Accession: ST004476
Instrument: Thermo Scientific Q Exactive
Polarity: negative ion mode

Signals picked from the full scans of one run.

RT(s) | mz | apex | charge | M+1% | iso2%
114 | 295.609 | 2.6e5 | - | - | -
114 | 213.186 | 2.5e5 | - | - | -
114 | 173.118 | 2.5e5 | - | - | -
114 | 524.278 | 2.4e5 | 1 | 22 | -
114 | 340.118 | 2.3e5 | - | - | -
114 | 255.197 | 2.2e5 | - | - | -
114 | 188.035 | 2.1e5 | - | - | -
114 | 210.150 | 2.1e5 | - | - | -
114 | 270.171 | 2.1e5 | - | - | -
114 | 309.171 | 2.1e5 | - | - | -
114 | 221.082 | 2.0e5 | - | - | -
114 | 185.155 | 2.0e5 | - | - | -
114 | 480.309 | 2.0e5 | - | - | -
114 | 215.165 | 1.9e5 | - | - | -
114 | 215.015 | 1.9e5 | - | - | -
114 | 241.181 | 1.8e5 | - | - | -
114 | 269.139 | 1.8e5 | - | - | -
114 | 277.123 | 1.8e5 | - | - | -
114 | 85.029 | 1.7e5 | - | - | -
114 | 200.075 | 1.5e5 | - | - | -
114 | 285.207 | 1.5e5 | - | - | -
114 | 191.108 | 1.5e5 | - | - | -
114 | 192.049 | 1.4e5 | - | - | -
114 | 216.106 | 1.4e5 | - | - | -
114 | 243.196 | 1.4e5 | - | - | -
114 | 229.144 | 1.3e5 | - | - | -
114 | 154.994 | 1.3e5 | - | - | -
114 | 467.156 | 1.3e5 | - | - | -
114 | 313.238 | 1.3e5 | - | - | -
114 | 215.129 | 1.3e5 | - | - | -
114 | 297.134 | 1.2e5 | - | - | -
114 | 330.032 | 1.2e5 | - | - | -
114 | 195.139 | 1.2e5 | - | - | -
114 | 406.428 | 1.2e5 | - | - | -
114 | 357.155 | 1.1e5 | - | - | -
114 | 234.150 | 1.1e5 | - | - | -
114 | 283.191 | 1.1e5 | - | - | -
114 | 365.118 | 1.1e5 | - | - | -
114 | 201.150 | 1.0e5 | - | - | -
114 | 313.181 | 1.0e5 | - | - | -
114 | 555.272 | 1.0e5 | - | - | -
114 | 273.134 | 1.0e5 | - | - | -
114 | 378.130 | 9.3e4 | - | - | -
114 | 147.012 | 9.0e4 | - | - | -
114 | 311.223 | 8.9e4 | - | - | -
114 | 179.071 | 8.8e4 | - | - | -
114 | 196.134 | 8.7e4 | - | - | -
114 | 243.160 | 8.5e4 | - | - | -
114 | 182.046 | 8.5e4 | - | - | -
114 | 225.150 | 7.7e4 | - | - | -
114 | 498.289 | 7.5e4 | - | - | -
114 | 287.223 | 7.5e4 | - | - | -
114 | 325.166 | 7.2e4 | - | - | -
114 | 295.155 | 6.9e4 | - | - | -
114 | 359.078 | 6.6e4 | - | - | -
114 | 257.139 | 6.3e4 | - | - | -
114 | 476.278 | 6.1e4 | - | - | -
114 | 217.012 | 5.9e4 | - | - | -
114 | 96.960 | 5.6e4 | - | - | -
114 | 279.160 | 5.5e4 | - | - | -
114 | 277.144 | 5.4e4 | - | - | -
114 | 229.181 | 5.2e4 | - | - | -
114 | 313.165 | 4.2e4 | - | - | -
115 | 211.098 | 4.3e5 | - | - | -
115 | 143.108 | 4.2e5 | - | - | -
115 | 213.150 | 3.7e5 | - | - | -
115 | 333.092 | 3.0e5 | - | - | -
115 | 813.341 | 2.9e5 | 1 | 52 | -
115 | 163.076 | 2.8e5 | - | - | -
115 | 101.061 | 2.7e5 | - | - | -
115 | 626.346 | 2.5e5 | 1 | 35 | -
115 | 159.103 | 2.4e5 | - | - | -
115 | 356.103 | 2.1e5 | - | - | -
115 | 144.045 | 2.1e5 | - | - | -
115 | 199.134 | 2.0e5 | - | - | -
115 | 181.062 | 1.7e5 | - | - | -
115 | 155.108 | 1.7e5 | - | - | -
115 | 187.134 | 1.7e5 | - | - | -
115 | 121.041 | 1.7e5 | - | - | -
115 | 129.092 | 1.6e5 | - | - | -
115 | 124.052 | 1.6e5 | - | - | -
115 | 171.066 | 1.6e5 | - | - | -
115 | 185.118 | 1.5e5 | - | - | -
115 | 164.035 | 1.5e5 | - | - | -
115 | 270.207 | 1.5e5 | - | - | -
115 | 241.145 | 1.5e5 | - | - | -
115 | 263.052 | 1.4e5 | - | - | -
115 | 259.118 | 1.1e5 | - | - | -
115 | 149.061 | 1.1e5 | - | - | -
115 | 201.113 | 1.0e5 | - | - | -
115 | 193.108 | 9.4e4 | - | - | -
115 | 173.082 | 8.7e4 | - | - | -
115 | 153.092 | 8.6e4 | - | - | -
115 | 177.092 | 8.3e4 | - | - | -
115 | 154.991 | 7.9e4 | - | - | -
115 | 200.056 | 7.8e4 | - | - | -
115 | 126.936 | 7.4e4 | - | - | -
115 | 231.124 | 7.1e4 | - | - | -
115 | 189.113 | 6.8e4 | - | - | -
115 | 204.124 | 5.8e4 | - | - | -
115 | 478.294 | 4.8e4 | - | - | -
115 | 135.045 | 2.6e5 | - | - | -
115 | 145.087 | 2.5e5 | - | - | -
115 | 160.935 | 1.8e5 | - | - | -
115 | 145.051 | 1.8e5 | - | - | -
115 | 167.071 | 9.1e4 | - | - | -
115 | 133.992 | 6.7e4 | - | - | -
115 | 213.077 | 6.3e4 | - | - | -
115 | 175.097 | 5.5e4 | - | - | -
115 | 141.092 | 5.3e4 | - | - | -
115 | 187.061 | 5.2e4 | - | - | -
115 | 229.108 | 5.2e4 | - | - | -
116 | 215.092 | 7.1e4 | - | - | -
116 | 133.051 | 6.9e4 | - | - | -
117 | 201.077 | 7.7e4 | - | - | -
117 | 178.014 | 7.5e4 | - | - | -
117 | 173.045 | 5.2e4 | - | - | -
117 | 97.041 | 4.4e4 | - | - | -
118 | 159.030 | 4.3e5 | 1 | 8 | -
118 | 264.008 | 1.8e5 | - | - | -
118 | 288.619 | 7.7e4 | - | - | -
118 | 122.025 | 1.1e5 | - | - | -
119 | 237.077 | 6.9e4 | - | - | -
120 | 221.066 | 4.2e4 | - | - | -
120 | 119.077 | 1.6e5 | - | - | -
120 | 165.020 | 1.2e5 | - | - | -
120 | 141.071 | 1.1e5 | - | - | -
120 | 143.915 | 7.8e4 | - | - | -
121 | 223.020 | 2.3e5 | - | - | -
121 | 132.982 | 9.7e4 | - | - | -
121 | 202.026 | 8.1e4 | - | - | -
121 | 118.993 | 1.7e5 | - | - | -
121 | 140.963 | 1.2e5 | - | - | -
121 | 314.946 | 9.6e4 | - | - | -
121 | 599.320 | 6.2e4 | - | - | -
121 | 105.954 | 5.9e4 | - | - | -
121 | 204.000 | 5.7e4 | - | - | -
122 | 619.288 | 2.3e5 | 1 | 26 | -
122 | 174.992 | 1.8e5 | - | - | -
122 | 85.004 | 5.3e4 | - | - | -
123 | 174.986 | 4.7e4 | - | - | -
123 | 116.025 | 4.1e4 | - | - | -
123 | 220.767 | 1.1e5 | - | - | -
123 | 171.848 | 8.8e4 | - | - | -
123 | 143.912 | 5.3e4 | - | - | -
123 | 141.914 | 4.2e4 | - | - | -
123 | 160.922 | 4.1e4 | - | - | -
124 | 163.896 | 4.0e5 | - | - | -
124 | 165.894 | 3.8e5 | - | - | -
124 | 222.765 | 2.9e5 | - | - | -
124 | 169.849 | 2.6e5 | - | - | -
124 | 224.763 | 2.1e5 | - | - | -
124 | 167.851 | 1.9e5 | - | - | -
124 | 119.077 | 1.8e5 | - | - | -
124 | 218.006 | 7.1e4 | - | - | -
124 | 106.024 | 6.2e4 | - | - | -
124 | 262.828 | 5.7e4 | - | - | -
124 | 226.761 | 5.5e4 | - | - | -
124 | 180.842 | 4.8e4 | - | - | -
124 | 260.830 | 4.5e4 | - | - | -
124 | 92.011 | 4.4e4 | - | - | -
126 | 148.063 | 4.2e4 | - | - | -
126 | 102.028 | 4.2e4 | - | - | -
126 | 179.038 | 4.0e5 | - | - | -
127 | 165.078 | 4.2e5 | 1 | 10 | -
127 | 137.083 | 7.0e4 | - | - | -
128 | 299.006 | 5.0e4 | - | - | -
128 | 225.099 | 4.5e4 | - | - | -
129 | 147.023 | 4.5e4 | - | - | -
129 | 176.817 | 1.0e5 | - | - | -
130 | 209.045 | 8.2e4 | - | - | -
130 | 228.160 | 7.6e4 | - | - | -
131 | 178.815 | 1.4e5 | - | - | -
131 | 231.077 | 8.9e4 | - | - | -
132 | 108.022 | 7.7e4 | - | - | -
132 | 185.963 | 4.1e4 | - | - | -
132 | 167.035 | 6.5e4 | - | - | -
132 | 100.986 | 5.4e4 | - | - | -
132 | 157.976 | 4.3e4 | - | - | -
133 | 530.279 | 1.7e5 | 1 | 31 | -
133 | 160.044 | 1.0e5 | - | - | -
133 | 244.897 | 4.9e4 | - | - | -
134 | 127.997 | 4.1e4 | - | - | -
135 | 186.958 | 8.9e4 | - | - | -
135 | 235.953 | 4.4e4 | - | - | -
135 | 172.040 | 3.0e5 | - | - | -
135 | 181.009 | 3.0e5 | - | - | -
135 | 142.996 | 9.5e4 | - | - | -
135 | 144.975 | 5.5e4 | - | - | -
136 | 90.971 | 9.4e4 | - | - | -
136 | 188.939 | 9.2e4 | - | - | -
136 | 283.028 | 6.7e4 | - | - | -
136 | 140.035 | 6.2e4 | - | - | -
136 | 172.958 | 5.6e4 | - | - | -
136 | 273.917 | 5.1e4 | - | - | -
136 | 147.963 | 5.1e4 | - | - | -
136 | 219.977 | 5.0e4 | - | - | -
136 | 118.994 | 1.7e5 | - | - | -
136 | 140.964 | 1.1e5 | - | - | -
136 | 292.923 | 5.5e4 | - | - | -
